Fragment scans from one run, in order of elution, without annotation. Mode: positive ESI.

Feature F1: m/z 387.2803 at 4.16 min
(105.070,6.05%)
(140.948,4.95%)
(166.999,4.95%)
(178.119,50.10%)
(178.151,7.89%)
(179.127,8.44%)
(185.117,6.60%)
(205.074,4.22%)
(205.132,100.00%)
(206.131,8.07%)
(207.770,4.40%)
(223.119,5.32%)
(223.146,3.12%)
(226.968,2.20%)
(252.945,7.34%)
(253.173,5.51%)
(255.853,6.42%)
(263.199,6.97%)
(279.907,8.62%)
(291.884,5.69%)
(315.938,6.60%)
(323.915,11.93%)
(325.195,6.60%)
(327.082,6.24%)
(328.235,2.94%)
(336.840,5.32%)
(341.242,8.44%)
(350.875,5.69%)

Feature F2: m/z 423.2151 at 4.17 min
(158.970,39.99%)
(170.994,37.28%)
(178.126,38.18%)
(201.998,34.55%)
(205.133,100.00%)
(206.095,33.64%)
(206.138,27.27%)
(225.107,29.10%)
(236.016,39.09%)
(239.071,30.91%)
(239.123,39.99%)
(240.140,32.74%)
(240.980,22.73%)
(241.068,39.99%)
(256.848,26.37%)
(269.007,31.81%)
(290.902,39.09%)
(297.834,37.28%)
(301.956,39.09%)
(321.195,31.81%)
(330.406,17.27%)
(331.191,38.18%)
(331.224,29.10%)
(332.754,18.18%)
(333.935,47.27%)
(337.948,29.10%)
(338.168,34.55%)
(348.850,19.09%)
(356.869,30.00%)
(366.990,20.91%)
(380.258,25.46%)
(381.921,21.81%)
(388.225,22.73%)
(398.921,27.27%)
(401.070,20.00%)
(402.850,16.37%)

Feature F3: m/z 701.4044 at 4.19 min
(72.076,14.93%)
(120.080,22.08%)
(135.003,38.31%)
(186.072,25.32%)
(200.102,20.13%)
(205.079,16.88%)
(281.157,16.88%)
(333.085,29.86%)
(338.878,27.93%)
(350.834,12.34%)
(377.179,11.69%)
(392.787,3.25%)
(443.419,23.38%)
(459.953,19.48%)
(468.810,20.78%)
(468.896,20.78%)
(509.155,24.02%)
(528.974,23.38%)
(545.828,23.38%)
(546.838,18.18%)
(566.134,31.81%)
(603.831,20.78%)
(619.944,17.53%)
(635.818,21.42%)
(686.347,28.56%)
(698.950,20.13%)
(699.403,15.59%)
(701.397,100.00%)

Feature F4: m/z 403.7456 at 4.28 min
(107.083,84.62%)
(123.042,55.76%)
(133.097,71.14%)
(175.096,44.24%)
(188.105,73.10%)
(205.134,78.86%)
(206.870,44.24%)
(220.141,65.38%)
(221.117,61.52%)
(221.881,65.38%)
(229.123,71.14%)
(242.886,61.52%)
(256.905,53.86%)
(259.011,57.71%)
(262.144,51.90%)
(270.917,63.48%)
(273.136,55.76%)
(283.260,51.90%)
(293.170,69.24%)
(305.313,69.24%)
(308.898,100.00%)
(316.883,42.31%)
(323.238,76.90%)
(331.177,96.14%)
(336.880,86.52%)
(341.914,76.90%)
(345.231,63.48%)
(347.921,100.00%)
(349.661,98.10%)
(350.428,82.71%)
(355.378,92.29%)
(359.204,67.29%)
(374.066,63.48%)
(381.085,84.62%)
(397.229,75.00%)
(401.142,69.24%)

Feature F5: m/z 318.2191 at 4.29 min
(116.968,33.64%)
(119.085,20.00%)
(128.985,23.63%)
(131.089,39.99%)
(175.104,33.64%)
(178.120,100.00%)
(179.128,25.46%)
(183.825,31.81%)
(186.786,17.27%)
(192.178,31.81%)
(193.936,40.92%)
(195.063,38.18%)
(198.944,39.99%)
(204.937,34.55%)
(205.135,32.74%)
(208.134,27.27%)
(214.881,10.00%)
(245.056,40.92%)
(245.992,46.36%)
(278.936,22.73%)

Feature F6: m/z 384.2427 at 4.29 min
(62.044,7.08%)
(121.098,6.53%)
(156.137,5.99%)
(157.149,7.98%)
(168.977,4.17%)
(177.117,9.62%)
(178.122,26.86%)
(183.148,25.22%)
(184.152,7.98%)
(186.185,7.08%)
(205.059,7.26%)
(205.131,100.00%)
(205.207,5.81%)
(242.108,6.17%)
(244.891,9.98%)
(245.883,9.25%)
(270.936,8.35%)
(289.051,5.99%)
(290.963,4.35%)
(295.249,6.53%)
(295.920,7.98%)
(313.209,6.17%)
(314.167,8.35%)
(325.138,7.81%)
(325.206,5.81%)
(327.215,3.63%)
(340.165,3.81%)
(343.067,10.35%)
(344.174,7.98%)
(349.222,6.53%)
(351.087,5.26%)
(355.397,9.08%)
(361.755,5.44%)
(367.184,6.17%)
(368.394,10.35%)
(382.205,4.54%)

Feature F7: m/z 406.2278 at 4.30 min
(133.088,52.95%)
(135.014,76.46%)
(140.072,49.02%)
(165.001,62.75%)
(215.816,43.15%)
(223.092,29.41%)
(227.117,70.56%)
(234.940,100.00%)
(245.140,76.46%)
(264.906,70.56%)
(274.895,54.89%)
(277.850,9.80%)
(292.908,58.82%)
(294.173,50.98%)
(319.944,74.50%)
(321.209,56.85%)
(329.267,37.25%)
(336.921,80.39%)
(344.994,49.02%)
(354.115,25.49%)
(361.755,35.28%)
(376.665,21.57%)
(385.031,52.95%)
(394.809,43.15%)
(404.221,66.68%)
(404.253,58.82%)

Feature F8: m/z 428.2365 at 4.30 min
(121.098,84.74%)
(133.081,76.25%)
(156.939,47.43%)
(164.925,66.08%)
(178.121,100.00%)
(227.073,77.96%)
(279.924,72.86%)
(281.134,42.37%)
(304.086,64.37%)
(313.209,44.04%)
(313.342,67.76%)
(316.178,72.86%)
(319.133,71.15%)
(321.908,44.04%)
(328.289,60.98%)
(336.906,60.98%)
(345.153,42.37%)
(345.235,77.96%)
(355.933,72.86%)
(370.272,50.82%)
(375.881,42.37%)
(383.856,74.53%)
(384.832,76.25%)
(387.323,38.98%)
(388.244,64.37%)
(388.448,67.76%)
(400.795,86.45%)
(426.225,59.31%)
(426.360,42.37%)

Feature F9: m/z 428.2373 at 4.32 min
(129.089,48.36%)
(133.088,66.12%)
(144.074,93.53%)
(187.055,61.29%)
(189.040,83.84%)
(206.936,43.53%)
(227.070,37.09%)
(241.069,66.12%)
(247.092,48.36%)
(247.186,37.09%)
(271.146,77.41%)
(272.163,54.83%)
(288.949,64.48%)
(298.944,56.42%)
(300.167,82.24%)
(314.859,54.83%)
(318.863,51.59%)
(326.902,70.95%)
(327.208,62.89%)
(330.315,32.24%)
(336.924,85.47%)
(337.045,51.59%)
(362.933,54.83%)
(367.379,100.00%)
(369.254,70.95%)
(370.177,51.59%)
(373.900,32.24%)
(382.832,50.00%)
(384.863,74.18%)
(387.241,53.19%)
(389.103,33.86%)
(392.866,62.89%)
(409.118,51.59%)
(410.391,62.89%)
(425.672,64.48%)

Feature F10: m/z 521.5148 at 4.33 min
(218.100,51.51%)
(241.066,71.19%)
(297.232,48.49%)
(305.142,48.49%)
(327.939,57.57%)
(335.213,53.03%)
(361.213,43.95%)
(372.831,56.05%)
(377.813,65.14%)
(383.880,48.49%)
(385.218,65.14%)
(385.965,100.00%)
(398.841,50.00%)
(406.991,59.08%)
(415.231,56.05%)
(429.057,51.51%)
(430.843,46.97%)
(433.471,68.16%)
(442.493,68.16%)
(444.102,56.05%)
(444.735,53.03%)
(446.799,60.60%)
(447.245,74.22%)
(451.492,100.00%)
(452.496,81.84%)
(452.839,57.57%)
(454.823,46.97%)
(455.010,68.16%)
(461.482,48.49%)
(468.499,69.68%)
(477.176,50.00%)
(480.469,57.57%)
(480.931,48.49%)
(488.829,45.46%)
(498.483,86.38%)
(507.996,57.57%)

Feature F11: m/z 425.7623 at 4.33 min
(121.087,36.21%)
(133.089,87.94%)
(159.111,75.88%)
(168.993,55.18%)
(205.124,62.06%)
(215.010,25.85%)
(215.795,27.59%)
(258.118,75.88%)
(264.123,67.24%)
(282.922,62.06%)
(288.131,55.18%)
(315.658,100.00%)
(318.294,46.56%)
(328.974,37.94%)
(331.216,46.56%)
(335.049,77.59%)
(337.885,58.64%)
(340.870,44.82%)
(342.375,74.12%)
(343.373,29.32%)
(350.834,46.56%)
(355.978,77.59%)
(361.652,70.70%)
(364.900,62.06%)
(370.839,67.24%)
(384.867,79.30%)
(386.235,53.47%)
(408.168,70.70%)
(410.838,53.47%)
(414.161,77.59%)
(415.255,70.70%)
(423.218,56.88%)
(424.193,60.35%)

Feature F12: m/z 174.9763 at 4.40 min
(92.884,23.93%)
(96.938,16.24%)
(116.931,40.16%)
(116.981,37.60%)
(120.927,35.89%)
(120.952,36.74%)
(134.943,25.63%)
(135.105,7.69%)
(138.951,30.76%)
(140.948,29.05%)
(140.958,37.60%)
(142.985,56.40%)
(151.002,29.05%)
(156.909,29.91%)
(156.965,76.90%)
(167.998,17.94%)
(174.973,100.00%)

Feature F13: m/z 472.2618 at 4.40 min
(127.965,83.32%)
(144.079,78.33%)
(154.050,44.97%)
(173.103,41.66%)
(174.901,74.95%)
(177.112,76.64%)
(197.123,56.65%)
(264.110,71.64%)
(274.110,48.31%)
(287.041,71.64%)
(290.148,71.64%)
(291.119,58.31%)
(302.907,58.31%)
(307.211,34.98%)
(311.057,68.33%)
(311.116,50.00%)
(332.170,46.66%)
(336.413,71.64%)
(337.216,41.66%)
(356.986,46.66%)
(358.921,64.96%)
(370.212,43.32%)
(375.187,74.95%)
(378.851,53.31%)
(379.886,51.66%)
(383.872,53.31%)
(395.882,88.32%)
(403.949,86.63%)
(411.379,46.66%)
(413.257,71.64%)
(413.870,55.00%)
(418.877,53.31%)
(431.877,30.00%)
(433.131,100.00%)
(433.169,39.98%)
(469.331,61.65%)

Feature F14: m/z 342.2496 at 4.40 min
(97.046,69.97%)
(149.006,71.65%)
(150.089,58.30%)
(156.992,68.32%)
(179.061,71.65%)
(184.111,79.99%)
(185.125,81.64%)
(189.936,56.66%)
(217.982,71.65%)
(220.942,76.66%)
(224.901,100.00%)
(229.078,59.98%)
(264.919,66.64%)
(274.137,86.61%)
(278.985,41.66%)
(302.907,38.33%)
(306.988,69.97%)
(321.213,34.98%)
(324.239,61.67%)
(340.264,40.00%)

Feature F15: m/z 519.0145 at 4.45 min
(159.118,40.31%)
(182.070,39.53%)
(186.993,37.21%)
(245.131,37.21%)
(276.948,31.01%)
(348.987,32.57%)
(361.929,30.22%)
(381.116,32.57%)
(386.474,30.22%)
(399.227,39.53%)
(400.150,28.69%)
(411.343,27.12%)
(418.014,36.43%)
(421.268,30.22%)
(424.480,31.01%)
(437.217,29.47%)
(438.508,30.22%)
(451.504,55.81%)
(452.344,48.07%)
(459.453,33.33%)
(463.070,37.99%)
(463.781,32.57%)
(464.501,31.79%)
(476.807,30.22%)
(480.482,27.91%)
(484.543,32.57%)
(485.872,37.21%)
(487.655,41.87%)
(497.221,26.37%)
(498.498,31.79%)
(498.988,43.41%)
(499.482,32.57%)
(504.951,46.51%)
(507.499,30.22%)
(516.286,100.00%)
(516.801,68.21%)

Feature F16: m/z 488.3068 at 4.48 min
(112.083,72.13%)
(172.964,26.23%)
(264.091,52.47%)
(286.158,57.36%)
(289.139,45.91%)
(297.263,34.43%)
(304.920,40.98%)
(306.291,16.39%)
(320.952,42.64%)
(332.213,40.98%)
(334.863,27.87%)
(350.864,77.03%)
(368.884,55.74%)
(372.897,24.59%)
(374.852,49.19%)
(375.407,24.59%)
(376.248,52.47%)
(379.870,59.02%)
(388.954,18.03%)
(394.821,75.41%)
(403.853,27.87%)
(410.085,59.02%)
(410.855,45.91%)
(411.840,57.36%)
(413.281,73.75%)
(415.284,45.91%)
(430.881,42.64%)
(436.468,26.23%)
(442.794,45.91%)
(452.259,47.53%)
(470.283,100.00%)
(471.282,59.02%)
(474.962,40.98%)
(482.312,45.91%)
(486.078,47.53%)
(486.192,57.36%)

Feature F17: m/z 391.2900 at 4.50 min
(65.033,28.08%)
(121.033,36.84%)
(149.022,100.00%)
(150.026,32.45%)
(151.098,19.30%)
(167.035,30.71%)
(182.019,40.36%)
(207.091,34.20%)
(216.150,14.04%)
(263.099,20.18%)
(279.348,40.36%)
(282.022,41.24%)
(283.267,29.83%)
(293.034,28.08%)
(306.963,28.96%)
(311.187,42.99%)
(317.039,28.96%)
(321.124,37.72%)
(321.338,31.57%)
(341.815,36.84%)
(343.340,13.16%)
(344.315,13.16%)
(349.289,16.66%)
(389.170,36.84%)
(389.217,21.06%)
(389.257,28.08%)

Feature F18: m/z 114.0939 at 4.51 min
(114.093,100.00%)

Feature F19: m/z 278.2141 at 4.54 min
(61.009,22.55%)
(115.965,33.33%)
(116.930,34.30%)
(120.093,31.37%)
(120.906,18.63%)
(134.943,39.21%)
(136.055,34.30%)
(137.027,22.55%)
(142.961,50.00%)
(152.949,43.14%)
(162.008,25.49%)
(162.135,52.93%)
(170.962,11.77%)
(180.941,37.26%)
(193.100,35.30%)
(194.075,40.19%)
(198.931,40.19%)
(204.982,41.19%)
(216.946,33.33%)
(228.930,20.59%)
(231.954,41.19%)
(234.950,100.00%)
(236.891,32.35%)
(236.958,21.57%)
(246.170,35.30%)
(267.042,13.72%)
(271.139,50.00%)
(274.908,30.40%)
(276.140,24.51%)

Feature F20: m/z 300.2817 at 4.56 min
(113.132,25.00%)
(123.117,32.45%)
(135.095,19.15%)
(140.145,100.00%)
(141.149,22.88%)
(154.124,23.94%)
(157.066,24.46%)
(163.074,20.74%)
(171.126,49.46%)
(176.976,22.34%)
(179.042,26.07%)
(182.873,20.21%)
(201.128,19.68%)
(224.906,28.74%)
(235.963,19.68%)
(239.188,27.12%)
(241.121,19.15%)
(241.160,20.21%)
(244.906,19.15%)
(245.916,22.34%)
(253.138,25.54%)
(255.102,24.46%)
(256.184,20.74%)
(258.217,20.21%)
(261.193,29.25%)
(263.736,55.32%)
(264.237,29.25%)
(269.938,31.91%)
(275.152,19.15%)
(278.899,20.74%)
(284.115,22.34%)
(285.892,37.77%)
(298.201,19.15%)
(300.280,21.81%)

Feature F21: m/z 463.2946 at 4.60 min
(95.087,24.85%)
(112.038,18.64%)
(141.037,22.60%)
(158.108,24.85%)
(168.910,19.21%)
(169.182,27.12%)
(173.132,18.08%)
(176.154,18.08%)
(186.134,18.08%)
(199.152,38.43%)
(209.132,24.29%)
(213.170,50.29%)
(215.147,21.47%)
(222.810,20.34%)
(227.188,43.51%)
(228.151,22.60%)
(229.162,22.03%)
(237.160,27.12%)
(246.188,22.03%)
(251.176,25.98%)
(266.961,22.60%)
(271.202,22.03%)
(285.119,22.60%)
(293.252,19.78%)
(318.196,34.47%)
(319.244,32.76%)
(337.251,100.00%)
(337.311,30.52%)
(338.255,22.60%)
(340.870,18.64%)
(370.234,19.78%)
(412.280,63.82%)
(413.290,24.85%)
(421.214,22.03%)
(440.297,20.34%)
(441.191,22.60%)

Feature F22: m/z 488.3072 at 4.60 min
(111.048,100.00%)
(127.030,45.62%)
(133.102,82.48%)
(164.922,73.72%)
(211.068,78.96%)
(241.128,78.96%)
(277.153,77.24%)
(279.035,57.90%)
(287.142,42.10%)
(307.036,56.14%)
(311.141,47.38%)
(316.854,57.90%)
(330.011,59.65%)
(332.895,63.17%)
(335.851,64.90%)
(349.914,75.45%)
(368.879,75.45%)
(372.877,52.65%)
(376.456,47.38%)
(379.013,52.65%)
(391.234,54.41%)
(394.868,57.90%)
(401.859,93.03%)
(412.834,47.38%)
(414.275,63.17%)
(415.247,50.89%)
(428.848,93.03%)
(431.273,50.89%)
(435.258,42.10%)
(446.866,57.90%)
(470.289,43.86%)
(472.246,49.14%)
(482.985,71.93%)
(483.956,77.24%)
(486.258,64.90%)
(486.806,47.38%)

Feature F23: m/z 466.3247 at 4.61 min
(122.097,13.26%)
(147.117,19.59%)
(158.082,19.59%)
(161.136,19.89%)
(181.101,19.89%)
(189.135,14.12%)
(190.136,14.12%)
(197.847,14.40%)
(199.150,22.19%)
(209.157,14.40%)
(213.163,31.69%)
(227.139,17.87%)
(228.141,22.47%)
(234.139,13.83%)
(235.154,13.26%)
(237.164,16.71%)
(241.157,22.77%)
(243.170,23.34%)
(255.177,16.71%)
(260.921,13.83%)
(263.131,14.70%)
(285.115,14.40%)
(319.245,20.18%)
(320.237,15.84%)
(327.046,17.00%)
(337.253,44.38%)
(338.257,36.60%)
(353.096,13.26%)
(355.263,19.31%)
(370.882,17.29%)
(377.391,17.87%)
(383.887,17.00%)
(400.863,17.00%)
(412.285,100.00%)
(413.284,29.69%)
(455.681,15.84%)

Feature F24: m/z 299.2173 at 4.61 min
(133.092,15.73%)
(150.096,15.16%)
(154.058,19.10%)
(161.975,14.04%)
(164.965,21.35%)
(171.098,23.60%)
(183.102,19.10%)
(183.178,17.41%)
(184.112,58.42%)
(185.119,58.96%)
(186.126,21.90%)
(193.125,16.84%)
(196.113,21.35%)
(196.939,17.97%)
(197.115,25.27%)
(198.129,61.76%)
(200.141,24.15%)
(212.143,72.46%)
(212.916,50.53%)
(213.155,17.97%)
(224.149,15.16%)
(225.115,31.46%)
(226.155,24.71%)
(227.120,14.04%)
(228.126,14.61%)
(230.931,14.04%)
(241.177,20.22%)
(242.149,17.41%)
(242.180,19.10%)
(247.089,16.84%)
(254.192,100.00%)
(255.203,21.35%)
(259.197,21.35%)
(261.184,21.35%)
(274.149,14.04%)
(282.193,23.02%)

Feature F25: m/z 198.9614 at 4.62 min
(49.015,7.14%)
(97.073,20.95%)
(106.990,19.04%)
(110.108,25.24%)
(120.956,38.09%)
(122.945,22.85%)
(128.985,18.09%)
(134.938,21.42%)
(138.960,21.42%)
(139.961,6.67%)
(146.078,21.90%)
(149.008,7.14%)
(152.048,18.57%)
(156.961,52.88%)
(157.965,8.09%)
(158.969,16.19%)
(169.068,26.20%)
(174.972,100.00%)
(174.994,26.20%)
(176.984,20.00%)
(178.909,15.23%)
(179.029,15.23%)
(192.979,14.28%)
(194.905,14.76%)

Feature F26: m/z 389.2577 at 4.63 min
(79.963,33.32%)
(111.050,59.52%)
(123.113,53.56%)
(139.071,51.18%)
(149.022,100.00%)
(150.030,35.71%)
(150.048,21.44%)
(176.982,45.23%)
(186.922,34.53%)
(187.028,36.92%)
(188.059,35.71%)
(197.006,54.77%)
(203.926,42.87%)
(205.136,44.05%)
(212.919,63.11%)
(219.118,29.76%)
(228.114,50.00%)
(247.026,36.92%)
(254.096,27.39%)
(264.861,46.44%)
(274.931,41.66%)
(277.127,48.82%)
(281.110,53.56%)
(285.946,44.05%)
(286.977,46.44%)
(293.173,19.05%)
(294.876,44.05%)
(316.943,52.39%)
(318.283,23.81%)
(325.252,50.00%)
(327.183,32.15%)
(330.956,29.76%)
(331.216,33.32%)
(343.263,46.44%)
(349.865,48.82%)
(387.245,33.32%)

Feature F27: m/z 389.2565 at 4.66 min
(54.967,21.70%)
(105.908,21.28%)
(144.103,15.75%)
(148.123,14.89%)
(149.024,41.70%)
(150.031,39.16%)
(161.067,20.85%)
(175.107,17.44%)
(176.093,17.87%)
(177.082,15.32%)
(179.088,18.73%)
(183.070,24.68%)
(225.038,12.34%)
(237.139,17.87%)
(237.930,15.32%)
(241.041,12.77%)
(259.104,19.15%)
(260.114,11.91%)
(266.197,12.77%)
(275.146,14.47%)
(279.907,14.04%)
(280.200,17.02%)
(286.920,15.32%)
(288.892,15.32%)
(290.898,15.75%)
(293.862,21.70%)
(294.077,13.20%)
(296.094,13.62%)
(323.374,22.56%)
(336.917,30.64%)
(348.861,15.32%)
(350.979,12.34%)
(354.887,16.60%)
(370.878,17.44%)
(387.236,17.44%)
(389.253,100.00%)

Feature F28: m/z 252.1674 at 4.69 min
(107.072,64.06%)
(109.104,89.06%)
(116.977,67.19%)
(128.107,7.81%)
(139.043,62.50%)
(146.011,45.31%)
(147.083,89.06%)
(162.125,68.75%)
(162.143,25.00%)
(163.957,84.38%)
(167.066,75.00%)
(181.077,82.81%)
(184.019,42.19%)
(187.007,64.06%)
(191.136,25.00%)
(193.903,100.00%)
(194.122,35.94%)
(194.961,57.81%)
(205.011,31.25%)
(212.931,45.31%)
(215.965,34.38%)
(216.926,75.00%)
(218.944,53.12%)
(220.100,28.12%)
(221.778,82.81%)
(232.922,76.56%)
(233.083,40.62%)
(234.949,92.19%)
(234.989,53.12%)
(235.962,59.38%)

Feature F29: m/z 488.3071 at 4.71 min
(61.092,57.81%)
(124.084,98.42%)
(133.086,53.11%)
(163.117,54.69%)
(225.136,67.19%)
(232.006,48.42%)
(235.869,53.11%)
(287.193,54.69%)
(307.898,60.92%)
(316.840,57.81%)
(332.852,51.54%)
(334.874,89.04%)
(368.436,78.11%)
(380.200,60.92%)
(380.813,53.11%)
(381.116,62.50%)
(386.951,67.19%)
(392.834,50.00%)
(394.837,67.19%)
(398.841,53.11%)
(411.149,50.00%)
(412.058,64.04%)
(413.268,60.92%)
(414.263,76.54%)
(414.323,68.73%)
(415.276,82.81%)
(416.839,54.69%)
(419.113,54.69%)
(420.051,48.42%)
(430.850,48.42%)
(431.277,50.00%)
(432.858,53.11%)
(445.428,54.69%)
(448.858,60.92%)
(470.289,100.00%)
(471.308,53.11%)

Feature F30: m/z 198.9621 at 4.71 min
(116.930,26.83%)
(116.975,13.82%)
(121.954,47.14%)
(122.947,70.75%)
(124.997,28.47%)
(128.062,37.40%)
(134.940,30.88%)
(137.965,30.08%)
(138.949,56.10%)
(138.964,48.78%)
(139.966,33.33%)
(141.954,29.27%)
(156.127,26.83%)
(156.980,39.01%)
(158.970,13.82%)
(171.111,34.16%)
(174.977,100.00%)
(176.971,30.08%)
(179.061,13.01%)
(184.971,30.08%)

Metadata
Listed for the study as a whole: Acropora, Porites
MS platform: maXis
Sample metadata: setting: Flint island; transect sample: A; material: coral or algae tissue disc; extract: 70% methanol; method: maXis qTOF positive mode
Project: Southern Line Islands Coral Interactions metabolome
